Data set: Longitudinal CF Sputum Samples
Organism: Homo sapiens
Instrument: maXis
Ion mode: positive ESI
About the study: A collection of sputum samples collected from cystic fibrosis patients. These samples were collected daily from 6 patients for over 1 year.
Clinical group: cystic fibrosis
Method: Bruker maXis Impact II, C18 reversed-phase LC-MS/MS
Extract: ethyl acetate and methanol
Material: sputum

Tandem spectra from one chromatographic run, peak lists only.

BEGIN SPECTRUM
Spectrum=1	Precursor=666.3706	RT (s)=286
Ion m/z  norm. int. [%]
359.1731  100
246.0903  76
666.3686  66
472.2587  49
442.2669  47
571.3307  47
443.2752  31
325.1840  26
360.1759  24
607.8428  22
247.0961  22
458.2364  21
440.2867  17
444.2726  16
END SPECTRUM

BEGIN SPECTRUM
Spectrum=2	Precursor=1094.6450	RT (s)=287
Ion m/z  norm. int. [%]
1094.6405  100
229.1523  17
439.2879  16
867.4928  15
866.4982  14
496.3052  14
927.4545  8
848.4844  7
868.4930  6
497.3108  5
771.2661  5
599.3489  5
1076.6753  5
685.3574  5
END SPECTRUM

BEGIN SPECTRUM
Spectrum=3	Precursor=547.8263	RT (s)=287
Ion m/z  norm. int. [%]
229.1546  100
173.1273  19
497.2932  16
230.1598  10
314.2058  8
487.1879  8
312.6725  8
129.1004  8
201.1166  7
286.1382  7
513.3127  7
446.8116  6
410.6929  6
361.1825  6
END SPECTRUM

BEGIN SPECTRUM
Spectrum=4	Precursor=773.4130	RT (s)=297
Ion m/z  norm. int. [%]
143.1159  100
730.6298  21
171.1085  18
773.4108  18
731.1374  18
761.7437  14
759.1429  13
243.1036  12
717.3950  11
667.0688  11
597.9080  10
708.9868  10
120.0770  10
552.3473  10
END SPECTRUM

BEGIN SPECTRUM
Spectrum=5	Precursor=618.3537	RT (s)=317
Ion m/z  norm. int. [%]
231.1653  100
213.1606  36
446.7367  30
234.1239  23
503.2842  21
199.1833  20
326.2443  20
553.8051  20
519.2293  19
500.9795  17
360.2234  16
574.8301  15
375.1967  15
86.0925  14
END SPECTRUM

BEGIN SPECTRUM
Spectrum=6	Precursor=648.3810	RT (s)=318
Ion m/z  norm. int. [%]
229.1533  100
645.1483  19
230.1534  18
598.3610  17
315.1685  14
485.2657  12
640.3527  12
136.0719  10
599.3764  9
646.1505  9
287.1726  8
120.0787  8
623.3417  7
202.0833  7
END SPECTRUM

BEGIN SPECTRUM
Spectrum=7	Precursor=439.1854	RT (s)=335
Ion m/z  norm. int. [%]
206.0444  100
188.0333  37
365.1132  20
120.0446  16
384.1243  14
383.1258  11
189.0384  11
206.0804  11
366.1128  11
196.1034  7
347.1866  7
143.1086  7
263.1635  6
167.0910  6
END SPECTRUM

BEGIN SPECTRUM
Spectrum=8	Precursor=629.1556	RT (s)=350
Ion m/z  norm. int. [%]
453.1258  100
629.1569  78
454.1272  50
435.1143  45
611.1360  18
431.1273  11
197.0394  10
131.0453  10
413.1234  9
436.1079  8
531.1382  8
496.8043  8
627.2713  8
311.1904  7
END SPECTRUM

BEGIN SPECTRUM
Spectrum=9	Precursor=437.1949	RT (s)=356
Ion m/z  norm. int. [%]
437.1946  100
303.1252  13
140.0720  11
121.0674  11
198.0921  10
190.9593  9
192.9570  9
223.1180  8
151.0704  7
278.9618  7
203.1773  7
212.2398  7
274.8777  6
119.0843  6
END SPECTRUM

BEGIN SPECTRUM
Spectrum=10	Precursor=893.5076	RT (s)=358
Ion m/z  norm. int. [%]
229.1534  100
868.5178  22
623.3410  17
585.3271  16
230.1574  16
339.2830  12
735.3969  12
630.5479  12
629.5366  11
499.2833  11
86.0928  10
541.3346  10
849.9680  9
398.2393  9
END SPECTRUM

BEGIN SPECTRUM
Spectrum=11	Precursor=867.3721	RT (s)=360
Ion m/z  norm. int. [%]
453.1655  100
454.1691  55
605.5486  24
455.1608  16
606.5496  12
603.5505  9
455.2245  7
604.5345  7
610.1484  6
865.7980  6
864.7712  6
339.2951  6
655.4756  5
816.1360  5
END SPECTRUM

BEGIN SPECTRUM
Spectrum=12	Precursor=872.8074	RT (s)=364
Ion m/z  norm. int. [%]
343.1960  100
872.8017  47
462.2497  46
790.0954  44
834.1118  38
187.1416  35
215.1383  31
455.1626  30
793.4318  28
101.0671  27
453.1715  26
306.1512  26
344.1967  26
789.7616  25
END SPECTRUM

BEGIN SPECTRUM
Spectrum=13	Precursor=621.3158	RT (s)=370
Ion m/z  norm. int. [%]
361.2732  100
249.1576  30
283.0184  26
621.3223  16
362.2862  15
136.0758  15
337.2636  12
619.2819  12
454.3269  10
335.0711  10
607.2797  10
137.0629  9
417.7502  9
448.2486  8
END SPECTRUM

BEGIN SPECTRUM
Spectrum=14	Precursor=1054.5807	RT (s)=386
Ion m/z  norm. int. [%]
358.1717  100
359.1796  11
544.3573  11
259.1053  9
360.1825  8
792.6612  8
546.2764  7
129.1050  6
523.3293  6
480.3062  5
1054.5839  5
1042.6521  5
520.3481  4
882.9731  4
END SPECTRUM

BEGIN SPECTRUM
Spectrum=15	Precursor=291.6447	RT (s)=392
Ion m/z  norm. int. [%]
249.1839  100
250.1888  32
228.9779  18
237.1122  12
209.1167  11
155.9799  9
169.1160  9
123.0786  8
233.1544  8
161.1165  8
125.0910  7
216.9804  7
210.9737  7
205.0456  7
END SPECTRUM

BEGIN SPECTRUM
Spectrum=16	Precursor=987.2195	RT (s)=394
Ion m/z  norm. int. [%]
358.1729  100
359.1717  24
476.2701  14
313.2777  13
987.2095  12
454.2901  10
605.5621  9
468.2740  8
478.2948  7
184.0713  7
915.4592  7
522.3476  7
389.3073  7
455.3017  7
END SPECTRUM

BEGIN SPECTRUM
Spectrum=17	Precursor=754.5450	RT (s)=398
Ion m/z  norm. int. [%]
754.5399  100
382.2676  32
282.2789  12
260.1963  11
495.3515  11
467.3580  9
361.2665  8
383.2693  6
339.2902  6
268.2286  6
129.1013  5
184.0740  5
468.3575  5
496.3513  4
END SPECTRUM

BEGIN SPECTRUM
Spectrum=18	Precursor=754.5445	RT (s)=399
Ion m/z  norm. int. [%]
754.5422  100
382.2691  39
363.2920  19
282.2767  17
147.1124  13
260.1939  12
467.3582  11
268.2248  10
495.3529  10
392.2875  9
184.0704  9
613.5513  8
362.2819  7
339.2867  7
END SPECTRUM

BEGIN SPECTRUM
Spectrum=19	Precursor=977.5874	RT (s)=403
Ion m/z  norm. int. [%]
496.3376  100
497.3443  32
454.2910  15
518.3181  12
104.1048  9
184.0702  7
498.3490  5
313.2733  4
519.3206  4
339.2917  4
340.2914  4
520.3333  3
END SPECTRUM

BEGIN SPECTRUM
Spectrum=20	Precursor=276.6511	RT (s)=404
Ion m/z  norm. int. [%]
184.0725  100
193.1220  29
104.1036  26
228.9777  25
221.1179  24
216.9771  22
124.9967  20
185.0749  18
198.9675  18
130.9975  16
246.9866  16
242.0618  16
172.9515  16
149.0055  16
END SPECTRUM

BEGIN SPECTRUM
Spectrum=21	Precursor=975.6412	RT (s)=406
Ion m/z  norm. int. [%]
496.3387  100
497.3398  19
184.0725  16
522.3552  8
523.3591  6
104.1053  5
478.3238  4
314.2688  4
313.2784  4
315.2795  3
518.3164  3
END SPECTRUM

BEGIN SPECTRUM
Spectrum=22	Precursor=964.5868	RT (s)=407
Ion m/z  norm. int. [%]
339.2880  100
313.2698  46
480.3063  36
340.2925  35
449.2646  12
522.3542  7
481.3158  6
544.3510  6
545.3394  5
341.2948  5
467.2711  4
482.3258  4
546.3384  4
518.3198  3
END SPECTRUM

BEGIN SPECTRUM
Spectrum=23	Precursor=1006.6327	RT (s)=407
Ion m/z  norm. int. [%]
522.3535  100
184.0717  52
523.3560  32
339.2894  7
524.3635  4
518.3225  4
END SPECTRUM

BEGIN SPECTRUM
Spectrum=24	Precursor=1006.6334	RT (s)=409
Ion m/z  norm. int. [%]
522.3541  100
184.0730  36
339.2890  17
523.3536  13
480.3062  11
524.2866  11
481.3137  10
185.0741  10
544.3231  8
302.3026  7
616.1848  7
524.3512  6
506.2926  6
603.2163  5
END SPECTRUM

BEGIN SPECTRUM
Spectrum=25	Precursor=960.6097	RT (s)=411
Ion m/z  norm. int. [%]
480.3073  100
482.3588  38
481.3092  31
339.2876  30
462.2969  16
483.3634  11
340.2914  6
482.3155  4
463.3038  4
419.2557  3
522.3530  3
END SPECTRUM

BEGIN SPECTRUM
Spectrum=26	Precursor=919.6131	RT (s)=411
Ion m/z  norm. int. [%]
480.3071  100
438.2972  59
339.2870  55
482.3597  52
481.3091  32
462.2944  24
439.3010  20
440.3085  19
463.2981  14
340.2901  10
483.3646  10
482.3118  8
420.2849  6
266.2810  5
END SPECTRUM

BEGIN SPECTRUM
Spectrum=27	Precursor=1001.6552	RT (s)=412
Ion m/z  norm. int. [%]
522.3527  100
482.3596  27
523.3572  26
483.3610  6
524.3566  5
END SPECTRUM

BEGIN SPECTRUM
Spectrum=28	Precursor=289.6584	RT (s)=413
Ion m/z  norm. int. [%]
184.0717  100
216.9768  28
190.9618  25
104.1047  25
192.9531  20
228.9794  20
252.9525  19
130.9993  17
207.9996  14
206.9239  13
149.0141  13
198.9637  13
226.9378  13
237.9873  12
END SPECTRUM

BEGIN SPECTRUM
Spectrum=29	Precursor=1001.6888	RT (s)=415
Ion m/z  norm. int. [%]
522.3527  100
480.3431  62
523.3608  39
481.3504  23
1001.6981  20
104.1064  16
184.0693  15
339.2919  9
341.2907  8
346.1529  6
524.3712  6
544.3328  6
505.3340  6
111.0814  5
END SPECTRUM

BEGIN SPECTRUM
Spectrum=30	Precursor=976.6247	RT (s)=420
Ion m/z  norm. int. [%]
508.3719  100
466.3253  92
464.3104  65
509.3784  49
467.3305  21
468.3168  19
465.3116  16
448.3176  16
423.2883  15
510.3928  14
446.3023  9
530.3612  9
544.3345  9
173.0217  8
END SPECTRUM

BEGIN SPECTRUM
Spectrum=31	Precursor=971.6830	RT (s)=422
Ion m/z  norm. int. [%]
508.3747  100
509.3800  27
464.3132  15
506.3209  8
104.1049  8
510.3556  7
506.3562  6
365.3032  5
END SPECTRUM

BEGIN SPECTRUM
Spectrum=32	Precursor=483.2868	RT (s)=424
Ion m/z  norm. int. [%]
443.2524  100
339.2854  21
340.2911  13
176.9911  13
313.2699  10
104.1036  9
464.3178  6
477.2266  5
459.2114  5
444.2443  5
425.2333  5
195.0040  5
184.0709  4
145.9998  4
END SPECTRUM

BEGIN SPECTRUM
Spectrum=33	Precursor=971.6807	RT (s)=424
Ion m/z  norm. int. [%]
506.3584  100
508.3738  70
464.3070  28
509.3830  18
507.3657  13
510.3499  11
510.3979  10
185.0748  9
508.2804  9
570.3545  6
442.2415  6
511.3565  6
246.0564  5
630.6229  5
END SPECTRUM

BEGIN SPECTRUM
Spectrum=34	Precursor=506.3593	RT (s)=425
Ion m/z  norm. int. [%]
184.0722  100
104.1051  55
506.3607  51
124.9972  40
181.0247  29
240.0996  19
86.0927  9
185.0760  6
241.1010  4
166.0624  4
END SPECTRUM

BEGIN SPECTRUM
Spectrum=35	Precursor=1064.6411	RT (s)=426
Ion m/z  norm. int. [%]
464.3125  100
465.3159  24
466.3225  15
198.0488  7
341.2983  7
777.7049  6
871.3721  5
356.3153  5
120.0745  5
121.0990  5
982.5955  4
893.9758  4
464.4097  4
549.2276  4
END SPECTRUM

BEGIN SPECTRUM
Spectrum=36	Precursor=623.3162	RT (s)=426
Ion m/z  norm. int. [%]
623.3179  100
283.0172  58
341.3039  47
443.2527  35
265.0048  35
444.2580  21
203.0515  16
342.3069  14
176.9893  12
461.2722  12
357.0564  11
194.9991  9
177.9922  4
443.3205  4
END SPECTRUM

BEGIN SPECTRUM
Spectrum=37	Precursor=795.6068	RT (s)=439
Ion m/z  norm. int. [%]
184.0723  100
606.5561  23
607.5522  18
185.0745  10
605.5478  8
608.5526  4
653.5549  4
END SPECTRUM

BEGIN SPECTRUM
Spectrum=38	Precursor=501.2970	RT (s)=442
Ion m/z  norm. int. [%]
461.2623  100
341.3032  13
443.2522  12
462.2653  8
342.3070  5
477.2345  5
495.2356  5
120.9657  3
145.9958  3
END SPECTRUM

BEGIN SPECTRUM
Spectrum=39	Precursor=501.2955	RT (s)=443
Ion m/z  norm. int. [%]
461.2610  100
443.2499  13
341.3018  11
477.2296  5
363.3008  5
462.2690  4
361.2734  4
328.2905  4
123.1211  3
479.7602  3
194.9999  3
154.9385  3
END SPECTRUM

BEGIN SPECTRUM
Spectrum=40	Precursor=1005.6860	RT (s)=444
Ion m/z  norm. int. [%]
524.3693  100
525.3740  26
482.3216  18
341.2995  4
483.3275  4
526.3796  4
END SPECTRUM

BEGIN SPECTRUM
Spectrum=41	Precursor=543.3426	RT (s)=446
Ion m/z  norm. int. [%]
487.2758  100
524.3798  17
104.1073  13
477.2287  12
523.5285  11
146.9818  10
184.0699  9
342.2980  9
496.2502  9
424.4807  9
534.2405  9
488.2677  8
535.2441  8
296.1554  8
END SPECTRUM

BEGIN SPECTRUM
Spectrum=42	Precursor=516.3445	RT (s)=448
Ion m/z  norm. int. [%]
341.3044  100
342.3081  37
155.0090  15
344.3315  13
362.3396  10
98.9827  7
343.3099  6
345.3272  6
123.1161  5
95.0827  5
267.2724  5
285.2781  4
157.0130  4
120.0909  3
END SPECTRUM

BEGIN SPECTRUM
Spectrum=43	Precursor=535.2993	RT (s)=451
Ion m/z  norm. int. [%]
195.0020  100
176.9913  69
535.3012  65
341.3059  59
342.3084  34
269.0353  22
461.2614  16
343.3136  13
84.0917  11
109.1029  11
110.0543  9
393.3316  9
477.2296  9
98.0654  9
END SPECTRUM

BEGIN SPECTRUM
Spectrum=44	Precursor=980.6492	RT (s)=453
Ion m/z  norm. int. [%]
466.3266  100
467.3347  20
510.3968  12
468.3441  9
511.3925  9
512.3936  7
312.3301  6
448.3158  5
341.3233  4
469.3428  4
295.3203  3
END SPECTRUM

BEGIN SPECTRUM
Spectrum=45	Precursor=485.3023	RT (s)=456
Ion m/z  norm. int. [%]
445.2682  100
341.3025  17
427.2544  12
342.3040  11
176.9910  8
461.2289  8
446.2678  6
313.2748  6
312.3282  5
479.2440  4
461.3105  3
295.3139  3
210.1460  3
313.3312  3
END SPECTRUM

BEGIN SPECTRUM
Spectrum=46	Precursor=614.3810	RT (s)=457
Ion m/z  norm. int. [%]
264.2661  100
138.0534  97
168.0642  66
204.0872  62
520.5092  60
366.1367  39
502.4997  30
521.5133  27
186.0744  18
144.0635  18
282.2802  17
252.2662  14
265.2693  14
169.0652  11
END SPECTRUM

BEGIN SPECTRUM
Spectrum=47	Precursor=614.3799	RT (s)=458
Ion m/z  norm. int. [%]
138.0524  100
264.2668  95
204.0855  56
168.0652  55
520.5052  47
186.0735  43
366.1366  27
265.2695  20
521.5107  14
504.5084  14
502.4994  13
126.0505  12
169.0723  10
282.2797  8
END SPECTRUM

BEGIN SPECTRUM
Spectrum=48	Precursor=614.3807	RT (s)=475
Ion m/z  norm. int. [%]
264.2678  100
138.0533  85
520.5059  61
168.0644  60
204.0853  46
186.0737  30
502.4928  28
521.5101  23
366.1395  23
265.2689  22
144.0646  11
169.0671  10
503.4960  9
504.5126  8
END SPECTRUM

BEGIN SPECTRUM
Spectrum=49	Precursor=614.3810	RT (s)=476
Ion m/z  norm. int. [%]
264.2667  100
138.0532  89
520.5095  68
168.0635  63
204.0854  57
186.0732  33
366.1396  27
265.2704  27
502.4973  24
521.5085  23
144.0659  12
282.2780  11
169.0676  8
252.2684  7
END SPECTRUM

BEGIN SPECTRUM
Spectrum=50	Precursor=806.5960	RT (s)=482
Ion m/z  norm. int. [%]
184.0724  100
146.9804  18
361.2709  18
337.2717  13
606.5512  13
185.0729  10
605.5527  9
625.5238  9
665.5814  8
362.2719  7
387.2863  7
747.4934  6
201.1581  6
749.5062  6
END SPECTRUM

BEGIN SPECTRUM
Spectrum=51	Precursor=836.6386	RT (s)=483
Ion m/z  norm. int. [%]
184.0712  100
651.5266  15
577.5178  14
695.6360  13
655.5618  12
339.2894  11
578.5187  8
748.4833  8
185.0735  8
389.3004  8
747.4918  8
362.2708  8
693.6044  8
654.5417  7
END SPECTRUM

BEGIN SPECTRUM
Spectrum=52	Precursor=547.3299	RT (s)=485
Ion m/z  norm. int. [%]
375.1712  100
319.1064  36
431.2350  24
376.1733  15
432.2369  11
372.3640  8
263.0448  7
320.1122  6
487.2933  6
509.2867  6
488.2991  5
337.1210  4
184.0702  4
377.1765  3
END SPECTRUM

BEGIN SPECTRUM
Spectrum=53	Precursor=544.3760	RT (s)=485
Ion m/z  norm. int. [%]
375.1706  100
319.1079  35
431.2302  34
372.3635  24
487.2889  15
373.3669  14
390.3679  14
263.0522  9
376.1865  8
393.1744  6
432.2343  6
121.0998  6
248.2400  6
320.1062  6
END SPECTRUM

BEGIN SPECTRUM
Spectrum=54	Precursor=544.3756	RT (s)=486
Ion m/z  norm. int. [%]
375.1713  100
319.1078  38
376.1749  20
431.2290  11
320.1084  9
372.3624  9
487.2947  9
432.2439  6
263.0437  4
526.3651  4
393.1878  3
264.0515  3
END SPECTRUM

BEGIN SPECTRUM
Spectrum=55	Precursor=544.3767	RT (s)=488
Ion m/z  norm. int. [%]
375.1700  100
319.1092  41
431.2311  24
372.3630  17
263.0451  15
376.1753  13
487.2970  7
390.3697  6
526.3587  5
184.0692  5
373.3619  5
102.0902  3
END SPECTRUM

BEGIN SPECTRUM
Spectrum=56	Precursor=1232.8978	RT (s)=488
Ion m/z  norm. int. [%]
366.1401  100
746.6002  80
367.1400  59
747.6060  35
184.0723  29
168.0639  16
528.1877  13
748.6097  13
742.5628  12
520.5120  12
743.5802  11
368.1427  11
521.5147  9
744.5896  9
END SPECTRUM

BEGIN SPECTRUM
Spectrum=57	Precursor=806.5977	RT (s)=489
Ion m/z  norm. int. [%]
184.0723  100
509.2762  21
146.9790  21
625.5145  14
337.2703  13
804.5524  12
361.2753  11
749.5074  8
750.4978  8
339.2881  8
446.3345  7
186.0776  7
487.2962  6
362.2778  6
END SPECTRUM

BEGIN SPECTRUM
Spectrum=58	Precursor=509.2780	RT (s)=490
Ion m/z  norm. int. [%]
509.2782  100
453.2139  18
454.2167  5
377.1783  4
320.1086  2
397.1637  2
369.3331  2
375.1812  1
263.0413  1
376.1706  1
319.1197  1
321.1076  1
391.1984  1
124.9968  1
END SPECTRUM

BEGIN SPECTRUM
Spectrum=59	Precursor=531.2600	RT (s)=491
Ion m/z  norm. int. [%]
531.2603  100
180.1096  15
389.3042  12
103.0726  10
398.3505  10
105.0690  10
303.2105  9
458.4817  9
194.9985  8
157.0833  8
172.9488  7
265.2692  7
490.3674  7
211.0612  7
END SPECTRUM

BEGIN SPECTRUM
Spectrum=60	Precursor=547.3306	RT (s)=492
Ion m/z  norm. int. [%]
375.1729  100
319.1078  34
376.1706  28
431.2339  20
263.0460  15
320.1078  11
341.3078  8
447.3538  7
488.2897  6
432.2397  5
487.2888  5
184.0750  4
119.0801  4
357.2343  4
END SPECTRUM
